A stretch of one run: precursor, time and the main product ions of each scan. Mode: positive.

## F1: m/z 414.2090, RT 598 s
<pre>
339.1530   100
244.1161   81
340.0901   20
311.1371   19
169.0981   13
245.1341   13
268.1230   9
301.2310   8
396.2471   5
141.1281   5
312.2180   3
</pre>

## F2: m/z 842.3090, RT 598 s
<pre>
824.3730   100
825.2881   74
823.2781   71
767.2571   46
599.1891   41
814.2250   37
766.2430   27
807.2571   27
600.0751   23
658.3260   21
798.1801   21
806.3621   20
704.6950   18
414.0340   17
752.0240   15
753.7010   15
582.2840   14
815.2521   14
681.2960   14
672.2891   14
480.2371   13
567.0851   13
805.3590   12
518.2021   12
653.2610   12
777.0500   12
728.4060   12
694.1620   11
768.6360   11
795.4401   11
695.7151   11
739.4310   11
571.3041   11
638.1190   11
637.3091   10
507.2721   10
</pre>

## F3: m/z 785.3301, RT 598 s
<pre>
767.3470   100
757.3860   88
615.2070   46
758.3361   42
768.2950   37
672.1780   27
486.1830   18
620.2040   16
621.2701   12
656.2440   12
710.5021   11
616.4120   10
339.1710   9
756.2820   9
395.7521   9
569.1281   8
332.9940   8
311.1470   7
610.5930   7
468.4701   7
670.3591   7
450.3400   6
597.2801   6
713.2580   6
637.3220   6
737.3660   6
749.3850   6
639.4480   6
711.2620   6
675.5230   6
673.2300   5
593.2570   5
729.2710   5
712.0300   5
690.1140   5
441.1920   5
</pre>

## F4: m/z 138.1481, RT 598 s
<pre>
110.1251   100
96.0961   70
121.0781   16
95.0791   15
120.0551   7
111.1200   6
93.0180   5
97.0781   5
108.1281   4
70.0441   4
82.0051   4
80.9951   4
109.1280   4
94.0690   3
</pre>

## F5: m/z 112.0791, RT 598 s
<pre>
95.0591   100
94.0841   87
69.0421   39
84.0011   27
67.0371   18
70.0840   17
54.9000   5
</pre>

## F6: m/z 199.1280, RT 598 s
<pre>
86.0721   100
136.1481   30
153.0871   27
181.1611   13
171.0781   13
154.1101   11
171.9951   5
</pre>

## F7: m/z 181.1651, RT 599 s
<pre>
153.0991   100
113.0301   13
70.0401   10
136.1401   9
154.0821   8
67.9810   6
125.0371   6
124.0850   4
</pre>

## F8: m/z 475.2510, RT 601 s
<pre>
429.1750   100
457.1591   35
430.2040   26
447.1521   17
458.1441   8
312.1331   5
251.0460   4
</pre>

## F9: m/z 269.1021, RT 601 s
<pre>
182.1011   100
223.1001   61
251.1000   17
223.9420   6
183.0751   5
</pre>

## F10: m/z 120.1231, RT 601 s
<pre>
103.0411   100
93.0530   40
79.0190   36
91.0661   21
80.0140   11
53.0170   10
94.0351   7
104.9991   6
104.0911   5
</pre>

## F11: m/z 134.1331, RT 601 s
<pre>
117.0981   100
80.0111   96
93.0690   81
119.0731   61
107.0980   54
67.9581   27
105.0420   23
115.0431   20
106.1151   18
66.9510   12
91.9910   9
93.9000   8
117.9241   7
79.0650   5
95.1220   4
</pre>

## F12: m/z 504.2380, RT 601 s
<pre>
486.1941   100
476.2420   39
334.1681   31
339.1120   19
318.2210   13
458.2200   8
429.1940   7
401.1511   6
300.2331   6
294.1311   5
487.2421   5
273.1311   4
459.1780   4
335.1291   3
</pre>

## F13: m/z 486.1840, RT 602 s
<pre>
458.2020   100
429.1971   67
401.1551   38
468.1831   12
441.1011   7
339.1261   6
459.2661   5
430.0811   5
</pre>

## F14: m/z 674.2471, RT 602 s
<pre>
656.2861   100
560.2271   53
655.2720   52
638.1940   37
657.2261   22
608.3710   17
645.3171   15
637.2030   15
486.1360   14
629.2420   13
647.1720   12
646.0520   10
559.1430   10
529.1130   8
543.2690   8
600.2180   8
356.1920   8
561.1840   8
558.1900   7
648.3771   7
617.2031   6
630.1570   6
556.9761   6
599.2720   6
489.3300   6
491.1051   6
487.1741   6
485.1320   6
495.0961   5
542.2261   5
358.2601   5
628.1670   5
571.1830   5
429.1641   5
576.1570   5
541.0541   5
</pre>

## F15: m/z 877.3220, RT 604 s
<pre>
849.3351   100
730.2770   31
850.4471   23
463.1651   17
640.1611   10
731.2141   8
387.2220   7
415.3470   5
851.3970   5
406.2290   5
702.1331   4
560.4350   3
612.1880   3
463.7960   3
860.0920   3
</pre>

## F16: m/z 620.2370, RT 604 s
<pre>
602.2141   100
601.2001   82
592.2651   37
591.2330   28
488.0461   27
593.2710   25
545.1940   24
603.2430   22
505.1911   19
558.0991   18
549.1541   18
566.0220   18
504.4491   18
343.0681   14
473.1750   14
345.2050   13
584.1440   12
449.1450   10
506.1411   10
548.2600   10
583.2850   10
563.1600   10
559.2470   10
475.0991   9
589.2241   9
531.1250   9
530.1970   9
354.0351   9
542.4100   9
471.7080   8
429.1331   8
493.0900   8
565.1501   8
553.1501   8
551.2180   8
335.0120   8
</pre>

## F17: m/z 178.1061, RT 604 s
<pre>
149.0931   100
123.1101   70
150.0911   61
122.1541   34
110.0430   26
136.0830   21
148.1550   18
135.0191   16
151.1621   12
160.1451   10
68.9130   7
121.1031   6
137.0561   6
67.9950   6
160.9801   5
124.1641   4
134.1240   4
132.0560   4
118.0211   3
</pre>

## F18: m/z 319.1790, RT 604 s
<pre>
194.1461   100
235.1361   46
291.1880   44
166.2151   24
209.1760   23
164.0671   17
181.1721   15
195.0871   15
222.1990   13
292.1521   12
263.1071   9
153.0671   8
221.1201   7
223.2071   7
125.0711   5
167.0931   5
193.1191   5
251.0650   4
210.1360   4
273.0230   4
111.0551   4
164.9081   4
109.0890   4
301.2910   4
192.1420   4
302.2090   4
182.0051   3
</pre>

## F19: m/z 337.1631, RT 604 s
<pre>
309.1840   100
319.1981   37
308.3551   19
289.1670   17
221.1871   17
320.1731   10
290.1430   9
291.2001   9
310.1071   7
318.1170   7
292.1991   7
307.1711   5
193.1430   5
293.1530   5
233.1720   4
136.0770   4
294.0710   4
187.9571   4
296.0701   3
</pre>

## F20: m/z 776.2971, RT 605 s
<pre>
758.2750   100
757.2151   55
759.2751   52
748.2680   28
749.2640   26
740.2380   26
663.4131   16
700.2731   15
701.1371   13
741.2061   11
752.5140   10
731.1901   10
339.1050   9
744.4711   9
582.2791   9
760.3110   9
729.2140   9
739.3590   8
707.1281   8
713.1730   8
679.0171   8
686.1121   7
702.1700   7
573.2961   7
661.2241   7
732.2491   7
585.2050   7
688.2770   6
710.3521   6
286.2360   6
730.1901   6
436.0951   6
705.4651   6
643.1300   5
662.1520   5
683.0450   5
</pre>

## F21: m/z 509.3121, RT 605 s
<pre>
481.3340   100
491.2760   36
396.1811   35
482.2440   29
464.1631   13
407.2901   13
465.1860   7
492.2161   7
480.5150   7
339.0620   4
</pre>

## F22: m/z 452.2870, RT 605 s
<pre>
424.3250   100
425.4101   20
434.4101   11
339.1540   9
268.2501   9
310.3310   6
381.3401   6
423.2401   5
311.2520   5
183.1110   5
169.0641   4
382.1560   4
365.1750   4
407.2970   4
395.1430   3
</pre>

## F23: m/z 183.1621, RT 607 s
<pre>
138.1691   100
155.1271   85
127.0541   23
139.1331   7
156.0791   6
70.0950   4
</pre>

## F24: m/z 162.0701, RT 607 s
<pre>
120.0801   100
134.1031   32
144.1331   12
121.0381   5
133.0911   4
</pre>

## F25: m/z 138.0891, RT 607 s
<pre>
110.1380   100
96.1291   69
121.0470   18
94.9860   13
111.0811   9
81.0271   6
69.9710   6
108.9991   5
96.9811   4
93.9160   3
</pre>

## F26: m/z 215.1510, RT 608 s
<pre>
187.1410   100
120.0881   73
170.0501   17
188.0951   14
197.0771   9
186.2101   8
121.0710   7
171.2221   6
197.9610   5
157.9881   4
199.0921   4
131.1030   4
68.0381   4
</pre>

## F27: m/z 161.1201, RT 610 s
<pre>
133.0281   100
68.0321   37
94.0251   18
134.0361   8
131.0771   6
106.0461   5
</pre>

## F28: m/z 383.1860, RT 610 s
<pre>
286.0771   100
173.1591   17
287.0970   16
171.0251   8
116.1570   7
211.1300   6
296.1490   5
142.0590   4
268.1211   3
</pre>

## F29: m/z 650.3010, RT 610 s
<pre>
440.2030   100
383.1691   77
563.2411   58
535.2371   46
632.3201   39
325.1511   26
286.1581   25
441.1741   24
384.1781   13
553.2030   12
536.2720   11
633.4271   10
564.2340   10
268.2240   7
478.1700   5
365.1391   5
507.1930   5
422.3331   4
508.3740   3
</pre>

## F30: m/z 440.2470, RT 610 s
<pre>
325.1311   100
286.1301   90
422.1620   40
326.0810   14
268.0440   13
287.1151   10
171.1281   9
155.0991   8
423.1421   6
250.1891   5
228.0811   3
383.1141   3
</pre>

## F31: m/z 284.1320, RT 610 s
<pre>
240.1051   100
266.0391   59
236.1791   58
257.0590   57
256.1770   55
212.0580   34
239.0451   34
267.1720   30
242.0660   30
195.1551   27
241.0061   24
238.1530   23
248.1191   22
224.1271   21
225.1631   12
228.0320   10
223.0920   10
254.0371   10
264.9281   10
229.1001   7
207.0330   6
130.0490   5
175.0151   5
196.1950   5
237.2601   5
190.0170   5
173.9420   4
168.1371   4
211.1380   3
155.9370   3
161.9870   3
</pre>

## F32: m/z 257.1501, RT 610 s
<pre>
211.1900   100
157.9581   12
130.1501   11
229.1481   11
199.9711   10
239.1461   10
240.0951   10
212.1111   8
230.1531   7
228.1510   6
238.0501   6
172.1351   5
189.0340   5
98.0941   5
143.0921   5
144.1610   4
120.1201   3
214.0950   3
</pre>

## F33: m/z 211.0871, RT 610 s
<pre>
183.0451   100
126.1371   12
184.0181   11
205.1520   7
193.2040   7
165.0320   4
206.0510   4
153.9930   4
165.9961   3
</pre>

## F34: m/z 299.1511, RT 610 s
<pre>
281.1031   100
235.0481   86
271.1981   38
253.1560   29
269.0940   18
168.0621   14
140.0241   13
243.1091   13
138.1341   10
225.1310   8
270.1290   7
112.0620   7
251.0570   7
213.0160   6
280.1530   6
235.7741   6
282.1311   5
211.1210   5
238.8750   5
263.0340   5
257.0430   4
223.1781   4
178.9690   4
255.0670   3
</pre>

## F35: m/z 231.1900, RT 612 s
<pre>
120.1291   100
186.0981   64
203.1771   13
</pre>

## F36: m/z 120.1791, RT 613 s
<pre>
93.0721   100
103.0961   98
94.0250   10
103.9470   8
91.0890   6
79.0681   3
</pre>

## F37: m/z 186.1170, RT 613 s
<pre>
168.0851   100
158.0711   61
91.1011   28
143.0841   23
130.0841   16
144.0721   14
142.0701   13
169.0471   12
82.0371   11
108.1061   9
156.0831   8
141.0661   6
159.0841   5
167.1601   4
131.0721   3
157.1441   3
</pre>

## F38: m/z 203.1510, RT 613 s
<pre>
120.0801   100
186.0760   28
158.0871   15
84.0550   5
121.0250   5
175.1100   4
159.0760   3
86.0921   3
</pre>

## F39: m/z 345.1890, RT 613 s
<pre>
228.1251   100
218.1471   55
225.1391   29
200.1361   16
148.1641   12
181.0790   11
327.2201   10
255.2451   9
317.2240   8
179.1900   5
229.1291   5
328.2951   4
244.0661   4
301.2111   4
262.0400   4
316.2291   4
272.0630   4
201.0381   4
</pre>

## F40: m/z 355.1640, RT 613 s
<pre>
327.1230   100
337.1650   94
307.1770   59
309.1541   58
338.1121   50
187.0260   37
328.1911   31
326.0561   28
308.2231   26
336.1901   22
239.1791   19
297.1190   18
310.1891   18
311.1341   14
338.9011   12
196.1281   12
284.0520   12
267.1590   11
289.2461   11
292.1441   11
306.2021   11
312.1001   10
295.1440   10
244.1001   9
133.1111   9
241.2400   9
320.1410   8
325.0760   8
319.2361   8
187.8591   8
314.0660   7
291.1151   7
227.0450   6
296.0731   6
161.1251   6
240.1081   6
</pre>

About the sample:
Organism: Trichophyton erinacei
Instrument: Orbitrap Fusion
Sample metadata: extract: HP-20 resin, acetone eluate; medium: Sabouraud dextrose broth; material: culture broth extract; strain: IMI 101051
Project: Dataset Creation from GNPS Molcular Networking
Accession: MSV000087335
